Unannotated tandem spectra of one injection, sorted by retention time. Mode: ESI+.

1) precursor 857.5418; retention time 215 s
>33%	857.5405
8-33%	159.0935 / 735.8394 / 845.2413 / 847.0280 / 851.3570
<8%	129.1019 / 183.1514 / 672.3753 / 844.1710

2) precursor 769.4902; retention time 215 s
>33%	769.4907
<8%	269.1575 / 313.1429 / 598.3076 / 628.8749 / 684.3106 / 711.8724 / 739.3792 / 745.0164 / 761.8145

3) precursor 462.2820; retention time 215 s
>33%	462.2805
8-33%	80.9476 / 85.0654 / 89.0583 / 133.0864 / 207.1768 / 270.2037 / 359.0172 / 392.8743 / 422.8969

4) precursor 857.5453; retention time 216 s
>33%	857.5398
8-33%	120.0806 / 228.1750 / 719.8985 / 837.0391
<8%	138.0537 / 185.0948 / 205.0933 / 274.1020 / 281.1994

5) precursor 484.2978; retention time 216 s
>33%	484.2941
8-33%	89.0613 / 103.0773 / 120.0847 / 151.0635 / 175.1431 / 366.1797 / 392.9859 / 412.9178 / 475.2866

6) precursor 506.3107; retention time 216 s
>33%	506.3059
8-33%	89.0618
<8%	103.0760 / 118.9739 / 230.9086 / 246.1472 / 292.8294 / 438.3617 / 501.5342 / 503.3158

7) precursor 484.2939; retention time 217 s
>33%	484.2914
8-33%	89.0473 / 133.0853 / 147.1027 / 186.9264 / 207.1182 / 241.9157 / 312.9732 / 347.0988 / 481.7917

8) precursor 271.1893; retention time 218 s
>33%	271.1882
8-33%	135.0056
<8%	112.9695 / 183.0698 / 217.1987 / 237.1029 / 243.9643 / 255.1641 / 255.2099 / 256.1371

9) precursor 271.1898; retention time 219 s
>33%	271.1903
<8%	183.1185 / 195.1386 / 196.1355 / 242.0320 / 256.2676 / 265.9262

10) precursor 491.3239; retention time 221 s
>33%	89.0603 / 177.1160 / 192.1308 / 213.9683 / 298.1287 / 310.0074 / 335.8821 / 369.2662 / 448.1447 / 456.2786

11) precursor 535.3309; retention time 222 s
>33%	535.3290
<8%	133.0897 / 140.0953 / 172.0455 / 325.1512 / 390.2284 / 400.2912 / 421.0702 / 453.2969 / 471.1602

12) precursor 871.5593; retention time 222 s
>33%	871.5535
8-33%	861.8810
<8%	136.0801 / 188.0798 / 190.8471 / 556.8006 / 685.3611 / 751.8738 / 784.9529 / 824.4174

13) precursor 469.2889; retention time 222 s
>33%	469.2894
8-33%	454.2936
<8%	129.0562 / 147.0966 / 194.9367 / 195.0454 / 272.9385 / 382.9167 / 433.7642 / 467.2777

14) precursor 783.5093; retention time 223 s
>33%	783.5079
<8%	80.9463 / 220.1731 / 420.2373 / 440.7174 / 604.9761 / 618.2977 / 739.9037 / 768.3577 / 771.4596

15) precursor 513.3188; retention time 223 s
>33%	513.3132
8-33%	133.0905
<8%	117.0721 / 117.0922 / 118.0060 / 131.0922 / 148.9830 / 191.1292 / 491.3026 / 510.3103

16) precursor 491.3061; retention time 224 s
>33%	491.3011
<8%	89.0596 / 133.0849 / 150.0967 / 165.1027 / 188.0792 / 250.1883 / 287.0009 / 488.2734 / 488.2976

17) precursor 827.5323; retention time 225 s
>33%	827.5318
8-33%	664.4813 / 822.0358
<8%	86.0953 / 120.0852 / 382.8297 / 471.9494 / 477.2718 / 628.3159 / 824.5931

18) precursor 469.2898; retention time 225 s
>33%	469.2886
8-33%	89.0584 / 209.1174
<8%	114.0516 / 205.1495 / 274.9601 / 295.2296 / 338.2371 / 342.2143 / 350.7761

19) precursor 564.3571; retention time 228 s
>33%	89.0613 / 154.1160 / 177.1111 / 218.1422 / 249.1705 / 271.2076 / 362.9407 / 410.0171 / 519.1412 / 524.1392

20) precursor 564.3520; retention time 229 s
>33%	564.3456
8-33%	89.0606 / 124.0795
<8%	88.0483 / 123.0905 / 133.0884 / 401.1351 / 464.1194 / 535.7570 / 543.3316

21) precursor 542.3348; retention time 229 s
>33%	542.3378
8-33%	89.0622 / 147.1035 / 161.1210 / 434.2281 / 480.0488
<8%	101.0588 / 103.0625 / 165.0990 / 381.8947

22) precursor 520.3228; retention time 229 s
>33%	520.3197
8-33%	89.0593 / 98.0788 / 138.0978 / 147.1035 / 159.1203 / 184.1367 / 193.1952 / 219.1575 / 518.3264

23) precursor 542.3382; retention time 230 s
>33%	542.3317
8-33%	147.1027 / 205.1476 / 427.3320 / 454.9473 / 532.3610
<8%	252.1360 / 268.9416 / 318.2938 / 474.5045

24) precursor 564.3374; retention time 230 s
>33%	75.0450 / 89.0618 / 103.0741 / 117.0909 / 226.1508 / 326.2416 / 433.2234 / 443.2579 / 545.0467 / 561.8312

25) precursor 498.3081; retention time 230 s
>33%	498.3069
8-33%	147.1065
<8%	89.0605 / 109.0756 / 123.0804 / 140.0657 / 189.1568 / 224.1172 / 321.9193 / 411.6839

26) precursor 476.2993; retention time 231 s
>33%	476.2984
<8%	77.0619 / 89.0574 / 103.0656 / 117.0532 / 147.1027 / 172.1078 / 190.1366 / 235.1598 / 312.1707

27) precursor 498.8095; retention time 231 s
>33%	103.0775 / 133.0854 / 498.8134
8-33%	87.0460 / 104.0794 / 175.0388 / 201.0210 / 289.1740 / 406.2174 / 453.1987

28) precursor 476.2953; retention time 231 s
>33%	476.2958
8-33%	89.0608
<8%	87.0808 / 101.0661 / 147.1032 / 169.1103 / 170.9698 / 192.1366 / 194.1056 / 369.2557

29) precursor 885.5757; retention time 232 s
>33%	885.5752
8-33%	512.7681 / 643.9956 / 757.9401 / 775.9064 / 832.3989 / 872.5596 / 883.3878
<8%	595.8618 / 666.3323

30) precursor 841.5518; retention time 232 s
>33%	841.5440
8-33%	221.1505 / 457.2195 / 605.6415 / 838.8885
<8%	120.0780 / 230.0947 / 576.7450 / 769.9057 / 803.3354

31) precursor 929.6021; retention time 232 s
>33%	929.5963
8-33%	178.1309 / 274.1420 / 305.1164 / 397.2589 / 465.2772 / 881.2947 / 917.7285 / 926.4808 / 926.6103

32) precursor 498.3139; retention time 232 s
>33%	498.3077
8-33%	103.0774 / 147.1032 / 159.0344 / 191.1322 / 235.1598 / 415.2386 / 447.2386
<8%	173.1222 / 495.7697

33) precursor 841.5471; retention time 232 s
>33%	841.5444
8-33%	365.7516 / 374.9628 / 380.0361 / 634.2557 / 643.8962 / 781.4713
<8%	233.0661 / 569.8455 / 795.4183

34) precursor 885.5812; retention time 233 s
>33%	885.5761
8-33%	138.0525 / 168.0655 / 634.8856 / 644.0135 / 658.8038 / 714.7344 / 724.4594 / 848.2520 / 864.2276

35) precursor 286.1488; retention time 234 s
>33%	201.0549 / 286.1471
8-33%	141.0706 / 149.0978 / 262.8785
<8%	135.0441 / 171.0520 / 230.7344 / 235.9016 / 268.8760

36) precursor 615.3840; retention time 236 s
>33%	615.3826
8-33%	131.0758 / 164.9220 / 228.1087 / 302.1985 / 436.1886 / 497.1586 / 503.7316 / 547.3438 / 599.2673

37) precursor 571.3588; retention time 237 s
>33%	571.3578
8-33%	85.0639
<8%	99.9867 / 103.0736 / 180.1068 / 200.1259 / 238.1402 / 475.2898 / 487.1600 / 568.8376

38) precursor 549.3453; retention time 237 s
>33%	549.3447
8-33%	103.0758 / 285.9581
<8%	89.0583 / 187.1310 / 318.2151 / 357.2373 / 529.0345 / 531.1945 / 547.2205

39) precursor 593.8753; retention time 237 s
>33%	593.8675
8-33%	89.0604 / 133.0901 / 220.1462 / 408.7486 / 429.7638 / 506.8904 / 527.8394 / 532.9482
<8%	147.1022

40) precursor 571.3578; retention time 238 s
>33%	571.3553
8-33%	89.0599 / 133.0894 / 202.1211
<8%	157.1038 / 195.2092 / 196.1200 / 231.1423 / 388.1062 / 410.7354

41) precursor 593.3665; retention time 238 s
>33%	593.3687
8-33%	133.0861
<8%	140.0935 / 147.0994 / 185.9769 / 455.9547 / 463.0998 / 561.0568 / 569.8006 / 590.3649

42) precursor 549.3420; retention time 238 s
>33%	549.3397
8-33%	133.0881 / 529.2051 / 530.1998 / 546.3420
<8%	147.1034 / 210.1321 / 467.2001 / 494.0118 / 537.3480

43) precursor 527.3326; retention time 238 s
>33%	527.3295
<8%	90.0628 / 103.0738 / 148.1055 / 307.9080 / 444.8029 / 492.2215 / 506.2865 / 520.2672 / 525.3350

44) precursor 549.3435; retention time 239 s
>33%	549.3439
<8%	130.0983 / 133.0874 / 238.1476 / 372.8219 / 395.0161 / 453.9079 / 500.2658 / 513.0477 / 546.3088

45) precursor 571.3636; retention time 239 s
>33%	152.1130 / 304.9087 / 335.0945 / 359.2943 / 434.8792 / 447.0427 / 482.0211 / 547.1552 / 560.3610 / 569.3068

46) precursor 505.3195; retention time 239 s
>33%	505.3153
8-33%	103.0784 / 147.1028 / 215.0668
<8%	116.0854 / 303.1802 / 447.1323 / 502.2092 / 502.8042 / 503.2961

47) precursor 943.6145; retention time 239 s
>33%	943.6157
8-33%	84.0452 / 200.9591 / 230.8446 / 285.0005 / 362.9481 / 478.2145 / 626.2027 / 678.7426 / 811.4503

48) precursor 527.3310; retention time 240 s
>33%	527.3289
8-33%	103.0743 / 133.0876 / 147.1028 / 160.0437 / 195.0091 / 370.8379
<8%	191.1320 / 299.2128 / 384.0881

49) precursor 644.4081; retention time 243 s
>33%	644.4075
8-33%	89.0600 / 103.0744 / 307.2125 / 437.1891 / 611.3803
<8%	221.1404 / 235.1578 / 478.8606 / 620.3414

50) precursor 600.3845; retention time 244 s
>33%	600.3788
8-33%	103.0766 / 219.1601
<8%	133.0893 / 158.0961 / 205.1452 / 332.9572 / 489.3035 / 522.2554 / 554.1109

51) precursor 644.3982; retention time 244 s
>33%	83.0224 / 103.0756 / 191.1298 / 209.1284 / 233.1493 / 384.1848 / 461.2778 / 469.3091 / 538.8491 / 578.7153

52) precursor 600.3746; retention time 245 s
>33%	600.3777
<8%	101.0946 / 131.0700 / 183.1328 / 231.1318 / 290.8921 / 391.7622 / 454.8845 / 517.3392 / 538.3544

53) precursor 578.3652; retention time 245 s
>33%	578.3655
8-33%	89.0619 / 158.9658 / 363.3259
<8%	103.0778 / 177.1150 / 283.1113 / 357.1872 / 450.9480 / 575.8494

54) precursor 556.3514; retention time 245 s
>33%	556.3469
8-33%	103.0744
<8%	147.1041 / 154.1158 / 161.1192 / 162.1241 / 179.1165 / 200.1341 / 234.1630 / 348.0105

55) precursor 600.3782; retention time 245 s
>33%	600.3799
8-33%	96.9549 / 161.0054 / 173.0992 / 181.9401 / 262.9347 / 437.1917 / 524.3887 / 535.0040 / 594.7703

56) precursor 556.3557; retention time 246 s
>33%	556.3533
8-33%	89.0589 / 103.0752
<8%	101.0610 / 178.0089 / 190.0102 / 191.1064 / 245.1557 / 340.8725 / 395.2886

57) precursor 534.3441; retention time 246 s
>33%	534.3368
8-33%	155.1156 / 230.2145
<8%	89.0611 / 148.1013 / 206.1482 / 239.1909 / 314.1624 / 440.1000 / 491.2090

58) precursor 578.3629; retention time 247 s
>33%	578.3646
8-33%	103.0771 / 161.1205 / 204.8852 / 249.8983 / 345.9507 / 520.8320 / 538.4230 / 542.3509 / 548.3425

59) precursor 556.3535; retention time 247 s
>33%	556.3541
8-33%	89.0607 / 133.0860 / 158.1292 / 193.0858 / 407.0688
<8%	88.0468 / 424.9483 / 432.1809 / 519.2843

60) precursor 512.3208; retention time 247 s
>33%	512.3233
8-33%	159.1413 / 237.1392 / 273.1844 / 309.8257 / 380.2710 / 406.3658 / 410.9172 / 446.8532
<8%	510.3355

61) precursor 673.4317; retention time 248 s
>33%	192.1315 / 205.1451 / 222.1415 / 227.1583 / 230.1535 / 336.9293 / 389.2631 / 463.2975 / 530.4179 / 671.4261

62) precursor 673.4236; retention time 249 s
>33%	673.4197
8-33%	89.0586 / 262.9220 / 263.1830 / 360.2198 / 479.1099 / 617.9745 / 625.7641 / 665.0413 / 670.9217

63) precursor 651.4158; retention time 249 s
>33%	651.4073
8-33%	89.0605 / 103.0759 / 161.1210 / 172.1075 / 203.1662 / 249.1747 / 357.2761 / 610.9112 / 648.9739

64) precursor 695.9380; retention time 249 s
>33%	695.9332
8-33%	117.0924 / 185.8168 / 319.0878 / 322.2356 / 359.0091 / 594.9290 / 645.9151 / 657.2826 / 693.4657

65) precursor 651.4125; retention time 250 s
>33%	651.4078
8-33%	89.0625 / 174.1334 / 333.8521 / 348.8333 / 394.3403 / 522.7707 / 638.8138
<8%	165.1007 / 264.0596

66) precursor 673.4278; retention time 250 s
>33%	673.4218
8-33%	117.0922 / 159.1389 / 187.1258 / 201.0839 / 219.1489 / 224.9286 / 349.9397 / 600.0016 / 671.3911

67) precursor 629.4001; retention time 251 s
>33%	629.3988
8-33%	89.0581 / 530.8777
<8%	89.0338 / 124.0802 / 274.1562 / 427.1396 / 476.9829 / 530.7945 / 593.8827

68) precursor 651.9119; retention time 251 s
>33%	651.9119
8-33%	87.0466 / 89.0597 / 90.9785 / 392.8865 / 396.9232 / 596.0778 / 650.4117
<8%	131.1048 / 364.8827

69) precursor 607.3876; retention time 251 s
>33%	607.3821
8-33%	89.0571 / 189.1454 / 219.1738 / 223.1445 / 369.9534 / 480.2769 / 520.7626 / 547.0787 / 591.8607

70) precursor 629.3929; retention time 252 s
>33%	629.3970
8-33%	103.0774 / 145.1055 / 169.1142 / 257.2174 / 320.8833 / 325.7012 / 430.8021 / 472.7494 / 626.3765

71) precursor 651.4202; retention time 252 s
>33%	368.1804 / 371.2399 / 438.7480 / 456.2595 / 456.3688 / 470.4824 / 552.8143 / 606.6378 / 606.8203 / 648.3956

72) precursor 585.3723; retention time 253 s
>33%	585.3699
8-33%	147.1010 / 436.8351 / 488.2921 / 497.1961 / 583.2584
<8%	133.0835 / 264.1842 / 582.3740 / 583.3326

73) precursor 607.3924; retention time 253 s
>33%	89.0587 / 193.1227 / 205.1197 / 302.1658 / 305.2511 / 348.7805 / 381.2230 / 476.7108 / 503.1926 / 570.8510

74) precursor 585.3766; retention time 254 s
>33%	585.3714
8-33%	103.0753 / 178.0955 / 277.1968 / 292.1949 / 305.2063 / 510.3368 / 540.3247 / 582.9692 / 583.2615

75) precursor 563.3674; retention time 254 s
>33%	563.3591
8-33%	89.0600 / 103.0761
<8%	99.1196 / 172.1087 / 198.1382 / 301.1727 / 309.3317 / 473.1925 / 475.8274

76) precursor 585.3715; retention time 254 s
>33%	585.3687
8-33%	101.0746 / 181.0858 / 269.1318 / 475.3047 / 479.2065 / 500.0595 / 569.2365 / 582.8678 / 583.2507

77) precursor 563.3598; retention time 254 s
>33%	563.3571
8-33%	147.1033 / 173.0654 / 560.8821 / 561.3623
<8%	183.1289 / 418.2469 / 459.2200 / 467.3485 / 544.6434

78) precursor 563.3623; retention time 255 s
>33%	563.3583
8-33%	143.1073 / 147.1042 / 208.1416
<8%	116.0858 / 169.1114 / 315.9069 / 443.6977 / 461.1926 / 519.9819

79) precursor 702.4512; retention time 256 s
>33%	644.0157 / 653.2355 / 666.2981
8-33%	249.1669 / 293.2049 / 386.1989 / 620.0396 / 645.0068 / 651.3314 / 698.5135

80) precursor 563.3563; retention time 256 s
>33%	563.3553
8-33%	103.0797 / 174.1582 / 193.1164 / 314.9089 / 370.2463 / 428.7128 / 482.0031 / 532.1099 / 542.3431

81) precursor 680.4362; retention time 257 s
>33%	680.4366
8-33%	94.0680 / 205.1395 / 217.0370 / 235.1519 / 238.1526 / 255.1169 / 377.7384 / 491.1997 / 583.1541

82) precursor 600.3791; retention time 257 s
>33%	600.3801
8-33%	177.1147 / 212.1528 / 286.0835 / 288.6938 / 372.8629 / 488.7747 / 521.0305 / 567.0389 / 598.1075

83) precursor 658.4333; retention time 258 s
>33%	175.1346 / 205.1438 / 216.1169 / 325.2078 / 362.9414 / 369.2537 / 387.2346 / 480.0240 / 547.6456 / 591.0026

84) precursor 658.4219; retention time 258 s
>33%	658.4194
<8%	220.1554 / 401.2178 / 462.7866 / 469.8820 / 546.8857 / 622.3993 / 640.0585 / 642.8544 / 656.4525

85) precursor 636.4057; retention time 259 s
>33%	636.4017
8-33%	89.0600 / 103.0752 / 133.0917 / 209.1279 / 254.8073 / 282.1712 / 309.1801 / 464.1616 / 600.9014

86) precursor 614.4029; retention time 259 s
>33%	89.0597 / 123.0923 / 133.0809 / 219.1590 / 234.1625 / 395.8298 / 445.1975 / 457.2496 / 599.2485 / 611.3854

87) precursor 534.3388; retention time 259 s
>33%	534.3392
8-33%	145.1270 / 171.0649 / 188.1523 / 281.1820 / 335.1958 / 358.7802 / 450.9129 / 484.7825 / 504.9676

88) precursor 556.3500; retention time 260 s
>33%	556.3483
8-33%	157.0875 / 174.9875 / 417.2281 / 418.2444 / 436.7298 / 472.0733 / 554.6761
<8%	189.1162 / 530.3055

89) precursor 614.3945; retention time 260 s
>33%	614.3940
8-33%	103.0783 / 189.1498 / 453.1855 / 546.7464 / 587.9362
<8%	407.0349 / 498.4776 / 579.3635 / 606.4006

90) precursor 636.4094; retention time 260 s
>33%	636.4072
8-33%	87.0467 / 176.1254 / 249.1651 / 274.8725 / 295.1949 / 328.1554 / 502.2042 / 515.9772 / 552.6262

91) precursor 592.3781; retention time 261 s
>33%	592.3815
8-33%	103.0784 / 132.9926 / 173.1548 / 191.1300 / 212.1569 / 463.3207 / 482.7717
<8%	454.7499 / 556.8541

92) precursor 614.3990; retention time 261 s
>33%	614.3933
8-33%	101.0991 / 103.0784 / 176.1238 / 252.1281 / 401.3254 / 494.2048 / 524.9894 / 559.3575 / 569.1913

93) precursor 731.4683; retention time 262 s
>33%	731.4600
8-33%	90.0627 / 220.1550 / 285.0768 / 449.2838 / 460.6782 / 463.3261 / 587.9966 / 630.6325 / 728.4861

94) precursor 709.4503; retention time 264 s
>33%	709.4527
8-33%	87.0363 / 254.7922 / 324.1804 / 325.2260 / 590.9904 / 593.0590 / 692.7230
<8%	161.1196 / 604.8016

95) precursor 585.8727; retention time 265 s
>33%	585.8759
8-33%	90.9774 / 175.1222 / 205.1507 / 253.2134 / 272.1523 / 370.9456 / 504.0833 / 548.3801 / 583.2469

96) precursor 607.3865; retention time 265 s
>33%	607.3805
8-33%	131.1042 / 178.1097 / 223.1444 / 340.7130 / 385.2307 / 472.4960 / 536.3405 / 604.2313
<8%	101.0590

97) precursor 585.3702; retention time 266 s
>33%	585.3721
8-33%	89.0585 / 123.0233 / 179.1180 / 272.8953 / 280.9443 / 330.0054 / 548.3007 / 582.4490 / 583.2603

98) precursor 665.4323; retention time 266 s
>33%	665.4285
8-33%	124.0798 / 147.1012 / 191.1319 / 208.1193 / 237.1638 / 512.6645 / 616.0048 / 655.7314 / 662.6223

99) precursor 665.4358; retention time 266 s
>33%	665.4279
8-33%	395.9129 / 622.0322
<8%	193.1363 / 224.1208 / 226.1819 / 395.2825 / 445.2870 / 490.5359 / 587.0181

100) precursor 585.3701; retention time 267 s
>33%	585.3740
8-33%	87.0814 / 297.1284 / 564.0406 / 583.2612
<8%	161.1043 / 338.2695 / 414.8032 / 457.8449 / 489.2770

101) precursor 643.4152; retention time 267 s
>33%	643.4131
8-33%	223.1742
<8%	118.0946 / 390.9755 / 397.2198 / 400.2682 / 452.7417 / 559.1900 / 606.8751 / 613.8022

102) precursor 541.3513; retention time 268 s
>33%	541.3468
8-33%	89.0573 / 101.0973 / 131.1087 / 146.0971 / 189.0246 / 391.7855 / 539.2888 / 539.3317 / 539.4088

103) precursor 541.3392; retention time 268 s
>33%	541.3439
8-33%	101.0586 / 145.1278 / 179.1207 / 200.0980 / 366.2116 / 501.2971 / 530.8471 / 538.8599
<8%	247.0805

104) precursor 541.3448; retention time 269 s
>33%	541.3399
8-33%	89.0642 / 103.0794 / 165.0296 / 196.0880 / 215.1508 / 333.7889 / 416.2231 / 494.0133 / 511.9215

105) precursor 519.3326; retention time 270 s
>33%	519.3320
8-33%	101.0926 / 175.0951 / 230.1394 / 264.1881 / 285.0771 / 429.7464 / 464.3145 / 479.2289 / 499.9832

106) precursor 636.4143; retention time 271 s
>33%	174.0977 / 177.1201 / 204.1687 / 282.1757 / 288.6999 / 396.8320 / 471.1365 / 567.4036 / 620.7449 / 633.8894

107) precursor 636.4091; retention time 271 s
>33%	636.4058
8-33%	117.0932 / 275.1566 / 507.7541 / 552.7131 / 620.1775 / 633.9081 / 634.3040
<8%	211.0648 / 456.6889

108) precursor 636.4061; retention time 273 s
>33%	636.4091
8-33%	133.0801 / 189.1515 / 252.1367 / 424.8923 / 454.3783 / 534.3428 / 585.3630
<8%	282.0714 / 443.9973

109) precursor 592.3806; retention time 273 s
>33%	592.3818
8-33%	103.0741 / 159.1389 / 201.1103 / 307.1559 / 401.4171 / 417.1954 / 422.1718 / 491.7435 / 573.6860

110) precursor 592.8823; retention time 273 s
>33%	592.8791
8-33%	87.0836 / 101.0431 / 147.1014 / 216.1476 / 468.1979 / 591.3245
<8%	89.0625 / 532.2158 / 589.9016

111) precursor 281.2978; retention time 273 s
>33%	281.2959
8-33%	123.1151 / 147.1167 / 218.9936 / 231.9036 / 241.8861
<8%	111.0932 / 199.8509 / 220.8561 / 263.2323

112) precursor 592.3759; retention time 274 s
>33%	592.3821
8-33%	101.0985 / 175.1391 / 215.1461 / 368.8327 / 372.2397 / 458.7804 / 544.0646 / 563.3468 / 590.8368

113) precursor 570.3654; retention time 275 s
>33%	570.3627
8-33%	145.1225 / 203.1667 / 454.1637
<8%	159.1400 / 296.0602 / 337.2106 / 432.2054 / 525.0004 / 568.4583

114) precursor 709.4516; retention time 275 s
>33%	709.4425
8-33%	83.0206 / 88.9119 / 186.1314 / 238.1061 / 366.8460 / 543.9565 / 672.9710 / 706.9805 / 707.4701

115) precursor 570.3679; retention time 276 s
>33%	570.3658
8-33%	101.0625 / 153.1187 / 217.1821 / 222.1660 / 358.2274 / 469.2808 / 487.7518 / 499.0721 / 564.3263

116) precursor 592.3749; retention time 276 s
>33%	592.3719
8-33%	101.0958 / 254.9820 / 280.1932 / 301.1538 / 440.4506 / 505.8358 / 534.0627 / 545.1738 / 589.3754

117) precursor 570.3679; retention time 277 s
>33%	570.3680
8-33%	164.1115 / 506.3671 / 522.2852 / 526.3026 / 567.3870 / 568.3613 / 568.6897
<8%	213.0482 / 244.8467

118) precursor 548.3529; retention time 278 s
>33%	548.3552
8-33%	101.0965 / 145.1265 / 193.1288 / 328.7197 / 464.9270 / 465.0561 / 465.2559 / 492.2252 / 546.8312

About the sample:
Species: Homo sapiens
Instrument: maXis
Preparation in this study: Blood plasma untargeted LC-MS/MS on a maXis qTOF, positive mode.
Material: blood plasma
Time: 120 min after dosing
Method: LC-MS/MS positive mode maXis
Treatment: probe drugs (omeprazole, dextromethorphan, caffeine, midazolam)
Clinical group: before antibiotics
Dataset: INN - Drug Metabolism Blood
